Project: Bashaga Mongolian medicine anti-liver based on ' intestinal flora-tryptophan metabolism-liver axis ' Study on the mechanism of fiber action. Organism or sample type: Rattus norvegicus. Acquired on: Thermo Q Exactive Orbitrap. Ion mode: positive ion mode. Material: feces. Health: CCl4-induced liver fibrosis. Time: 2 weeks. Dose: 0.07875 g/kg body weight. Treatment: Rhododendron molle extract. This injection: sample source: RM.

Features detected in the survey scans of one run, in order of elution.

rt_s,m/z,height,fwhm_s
320,617.331,1.9e6,9
320,207.174,1.7e6,9
320,461.363,1.6e6,9
320,228.196,1.6e6,11
320,363.300,1.5e6,11
320,517.315,1.5e6,11
320,219.174,1.3e6,15
320,499.304,1.2e6,17
320,395.331,8.4e5,13
320,453.300,6.9e5,13
320,193.159,6.8e5,17
320,463.315,6.2e5,9
320,245.190,5.9e5,15
320,413.341,5.7e5,11
320,250.178,5.0e5,11
320,259.206,4.7e5,17
320,233.190,4.2e5,17
320,389.320,4.2e5,11
320,231.174,3.6e5,30
320,227.179,2.8e5,30
320,482.348,2.6e5,9
320,588.431,2.2e5,9
320,369.204,2.1e5,15
320,441.283,1.8e5,13
322,280.263,1.9e6,15
322,298.274,1.6e6,15
322,489.357,1.5e6,13
322,433.331,1.4e6,11
322,286.274,1.0e6,11
322,467.315,9.9e5,24
322,505.298,5.6e5,11
322,284.656,5.6e5,15
322,325.695,5.4e5,13
322,409.256,5.1e5,13
322,385.237,4.2e5,11
322,191.179,2.7e5,15
322,516.338,1.9e5,15
322,509.309,1.4e5,13
325,277.216,2.4e6,13
325,184.003,7.9e5,56
325,366.311,6.0e5,9
325,225.029,3.4e5,43
325,113.017,2.8e5,48
327,412.254,1.4e6,9
327,295.190,1.2e6,6
327,404.327,1.1e6,13
327,272.258,8.5e5,13
327,242.284,7.6e5,15
327,310.274,7.0e5,9
327,688.374,5.4e5,15
327,448.389,5.4e5,19
327,693.330,3.3e5,19
327,132.531,2.2e5,48
327,239.164,2.0e5,32
327,545.322,1.9e5,15
329,393.309,8.8e5,17
329,277.180,7.0e5,15
329,462.366,5.1e5,17
329,412.233,4.7e5,21
329,531.274,4.0e5,11
329,195.102,3.8e5,13
329,518.278,3.8e5,9
329,533.382,3.5e5,60
329,412.291,3.3e5,13
329,143.997,3.2e5,67
329,579.350,2.8e5,24
329,237.185,2.7e5,15
329,123.049,2.3e5,50
331,429.261,1.6e6,15
331,371.327,1.2e6,17
331,447.310,1.1e6,15
331,487.304,1.1e6,19
331,359.326,8.0e5,9
331,277.667,7.4e5,15
331,329.157,6.8e5,9
331,105.070,4.9e5,11
331,263.201,4.8e5,13
331,423.362,4.7e5,9
331,217.159,4.6e5,36
331,484.363,4.3e5,9
331,401.230,4.0e5,19
331,109.522,3.7e5,41
331,200.247,3.2e5,35
331,243.174,3.2e5,19
331,168.016,2.8e5,34
331,460.314,2.7e5,17
331,547.324,2.5e5,58
331,153.993,2.1e5,52
331,513.390,2.0e5,9
333,459.283,2.3e6,9
333,223.133,1.4e6,9
333,437.302,1.4e6,13
333,324.202,1.2e6,13
333,531.366,1.0e6,36
333,598.337,9.8e5,13
333,372.243,9.5e5,15
333,473.289,6.6e5,21
333,462.304,6.4e5,9
333,111.541,5.9e5,92
333,545.344,4.6e5,19
333,162.055,4.1e5,28
333,102.533,2.4e5,56
333,491.337,1.9e5,15
335,514.322,1.3e6,13
335,519.277,9.0e5,11
335,424.390,7.7e5,9
335,154.005,7.6e5,140
335,403.247,5.6e5,15
335,112.979,4.0e5,43
335,194.975,3.4e5,146
335,427.246,3.3e5,15
335,602.411,3.1e5,11
335,467.278,2.7e5,24
335,505.315,2.5e5,15
337,497.323,1.9e6,13
337,443.240,1.9e6,9
337,501.320,1.5e6,13
337,357.315,1.4e6,15
337,429.240,1.2e6,6
337,327.269,1.2e6,11
337,489.320,1.2e6,15
337,332.315,9.6e5,11
337,464.358,8.9e5,9
337,190.979,8.1e5,166
337,107.086,8.0e5,15
337,525.318,6.5e5,13
337,357.457,6.5e5,13
337,192.976,6.0e5,99
337,487.238,5.3e5,11
337,511.303,5.2e5,11
337,257.190,5.2e5,13
337,445.294,5.0e5,19
337,519.365,4.9e5,17
337,493.314,4.5e5,19
337,287.200,4.5e5,24
337,421.257,4.4e5,13
337,369.262,4.3e5,15
337,208.039,4.2e5,23
337,215.143,3.9e5,13
337,584.327,2.7e5,23
337,551.320,2.3e5,11
337,561.340,2.3e5,30
337,303.232,2.0e5,19
337,489.283,1.8e5,28
340,121.101,2.3e6,9
340,203.143,2.3e6,11
340,358.259,2.0e6,9
340,257.226,1.9e6,11
340,447.219,1.8e6,9
340,475.340,1.8e6,15
340,163.148,1.8e6,13
340,785.591,1.7e6,13
340,159.117,1.6e6,13
340,823.538,1.5e6,9
340,437.338,1.4e6,11
340,145.101,1.4e6,17
340,249.185,1.4e6,17
340,412.245,1.3e6,13
340,185.132,1.3e6,9
340,472.273,1.2e6,11
340,488.246,1.2e6,11
340,297.257,1.2e6,13
340,187.148,1.2e6,13
340,301.216,1.2e6,13
340,490.246,1.1e6,9
340,209.153,1.1e6,19
340,217.195,1.0e6,9
340,229.159,1.0e6,17
340,131.086,9.7e5,13
340,193.122,9.5e5,13
340,426.233,9.5e5,6
340,398.305,9.2e5,11
340,169.122,9.0e5,11
340,167.107,8.9e5,11
340,151.035,8.7e5,36
340,628.931,8.6e5,9
340,241.195,8.4e5,9
340,291.232,8.2e5,11
340,211.148,7.9e5,13
340,205.159,7.7e5,13
340,109.102,7.7e5,8
340,163.112,7.7e5,13
340,447.347,7.1e5,11
340,117.070,7.1e5,9
340,189.127,7.0e5,11
340,620.318,7.0e5,13
340,788.518,6.9e5,6
340,151.112,6.9e5,13
340,177.127,6.0e5,11
340,143.086,5.9e5,13
340,255.211,5.7e5,11
340,469.293,5.4e5,21
340,481.294,2.9e5,28
340,155.107,2.7e5,28
340,530.353,2.6e5,34
342,299.258,1.7e6,11
342,431.276,1.5e6,11
342,459.346,1.1e6,13
342,223.169,5.1e5,21
342,315.232,4.8e5,15
342,123.117,4.5e5,30
342,153.091,3.6e5,8
342,519.331,3.3e5,13
342,679.438,3.2e5,23
342,273.221,3.0e5,17
344,351.214,1.1e6,8
344,875.474,5.2e5,8
344,533.345,4.9e5,30
344,495.309,4.2e5,17
344,385.274,3.2e5,47
344,381.261,2.8e5,36
346,317.247,2.0e6,8
346,158.154,1.7e6,8
346,311.221,1.3e6,11
346,328.284,1.0e6,11
346,445.331,1.0e6,17
346,299.237,3.9e5,8
348,432.310,2.2e6,11
348,503.336,1.9e6,11
348,177.164,1.8e6,13
348,651.283,1.6e6,9
348,305.185,1.5e6,9
348,653.284,9.3e5,9
348,593.332,7.6e5,11
348,293.186,5.8e5,9
348,658.327,5.5e5,11
348,746.416,4.6e5,15
348,444.319,2.5e5,28
348,220.154,2.1e5,24
348,208.060,1.9e5,13
350,330.300,1.7e6,11
350,225.148,1.3e6,9
350,103.508,4.2e5,101
350,751.371,4.1e5,13
350,463.289,3.5e5,9
350,298.274,3.2e5,13
350,387.289,3.1e5,19
352,239.143,8.2e5,9
352,488.373,4.1e5,11
352,111.522,2.9e5,13
352,237.185,1.9e5,13
352,155.993,1.5e5,11
354,327.268,2.3e6,11
354,558.384,1.8e6,13
354,102.536,1.4e6,90
354,287.277,1.3e6,15
354,276.659,1.1e6,15
354,258.279,1.0e6,9
354,317.680,8.1e5,11
354,265.151,7.4e5,11
354,309.257,7.0e5,9
354,470.276,4.2e5,28
354,563.338,3.9e5,11
354,401.338,3.9e5,11
354,411.271,3.6e5,15
354,467.300,2.8e5,9
354,240.268,2.6e5,13
354,112.520,2.1e5,24
354,173.982,1.8e5,21
357,437.305,1.3e6,24
357,331.677,6.7e5,11
357,248.157,5.0e5,11
357,423.290,1.8e5,23
359,277.180,1.0e6,8
359,410.258,1.0e6,11
359,351.337,7.2e5,8
359,416.337,4.2e5,11
359,285.645,3.9e5,8
359,225.608,3.5e5,8
359,230.147,2.4e5,8
359,511.340,2.3e5,8
361,396.311,1.9e6,8
361,284.331,1.7e6,15
361,244.638,1.6e6,13
361,235.632,1.1e6,13
361,107.086,1.0e6,15
361,316.321,9.6e5,11
361,470.260,8.6e5,13
361,414.298,7.7e5,8
361,475.251,7.4e5,11
361,383.329,4.5e5,19
361,388.306,4.2e5,19
361,132.081,3.7e5,19
361,399.213,3.0e5,11
361,238.135,2.8e5,15
361,537.340,2.8e5,15
361,475.236,2.8e5,8
363,353.209,1.3e6,9
363,369.347,1.0e6,11
363,335.219,8.9e5,17
363,247.141,6.6e5,13
363,819.507,4.0e5,8
363,319.242,3.1e5,11
363,349.237,2.6e5,8
363,158.961,2.6e5,82
363,373.248,2.6e5,19
363,412.254,2.0e5,8
365,389.269,2.2e6,13
365,356.279,1.8e6,9
365,261.221,1.6e6,9
365,582.342,1.5e6,9
365,332.316,1.5e6,9
365,431.316,9.6e5,17
365,111.522,4.1e5,26
365,302.320,3.9e5,9
365,266.284,3.7e5,9
365,172.170,3.1e5,9
365,660.452,2.7e5,11
365,317.210,2.4e5,32
365,153.011,2.0e5,60
365,130.967,1.5e5,26
367,268.263,2.3e6,9
367,393.308,2.1e6,11
367,406.343,1.5e6,11
367,572.364,1.4e6,13
367,272.295,1.0e6,15
367,156.120,8.5e5,84
367,114.017,5.0e5,90
367,254.284,2.9e5,11
367,199.988,2.6e5,58
367,111.985,1.9e5,82
367,136.022,1.8e5,36
367,430.340,1.5e5,13
369,221.154,2.1e6,15
369,403.295,2.0e6,11
369,387.289,1.1e6,9
369,243.211,1.1e6,15
369,382.243,9.4e5,13
369,369.279,5.7e5,9
369,329.247,5.3e5,9
369,343.298,4.6e5,11
369,577.318,3.8e5,11
369,540.265,3.7e5,9
369,513.319,3.6e5,21
369,554.431,3.6e5,13
369,387.199,3.2e5,9
369,531.329,3.1e5,30
369,121.958,1.9e5,26
369,120.026,1.7e5,30
372,484.275,1.9e6,11
372,367.299,1.8e6,9
372,397.310,8.9e5,21
372,411.326,8.5e5,19
372,489.230,7.9e5,11
372,261.185,7.9e5,13
372,492.353,7.6e5,11
372,201.164,7.3e5,28
372,229.195,6.5e5,17
372,513.300,6.1e5,15
372,642.369,4.1e5,21
372,415.283,4.1e5,11
372,498.327,3.0e5,41
372,447.310,2.9e5,34
372,239.164,2.6e5,19
372,191.143,2.3e5,26
372,527.335,2.2e5,21
372,647.325,2.1e5,9
372,271.205,2.0e5,47
372,124.040,1.9e5,97
372,385.237,1.8e5,13
372,137.096,1.7e5,19
374,311.698,1.6e6,11
374,317.247,1.5e6,11
374,441.372,1.4e6,11
374,415.321,1.3e6,26
374,304.300,1.1e6,11
374,426.405,1.1e6,11
374,310.690,1.1e6,13
374,405.315,1.1e6,11
374,423.362,9.8e5,11
374,193.159,8.0e5,15
374,203.179,6.5e5,15
374,231.174,5.3e5,15
374,265.180,3.5e5,17
374,178.991,2.0e5,32
376,281.247,2.3e6,15
376,333.167,1.7e6,9
376,189.164,1.4e6,15
376,245.226,1.2e6,13
376,175.148,1.2e6,17
376,147.117,1.1e6,17
376,317.269,1.0e6,11
376,237.112,1.0e6,9
376,357.302,8.4e5,15
376,442.353,7.8e5,9
376,369.261,7.4e5,17
376,209.117,7.2e5,9
376,823.538,7.0e5,9
376,245.154,7.0e5,17
376,357.260,6.6e5,9
376,149.133,6.6e5,26
376,524.371,6.2e5,9
376,249.185,6.1e5,17
376,219.174,6.0e5,21
376,121.101,5.9e5,19
376,489.320,5.7e5,9
376,207.174,5.6e5,15
376,429.337,5.5e5,21
376,163.148,5.2e5,26
376,293.175,4.6e5,9
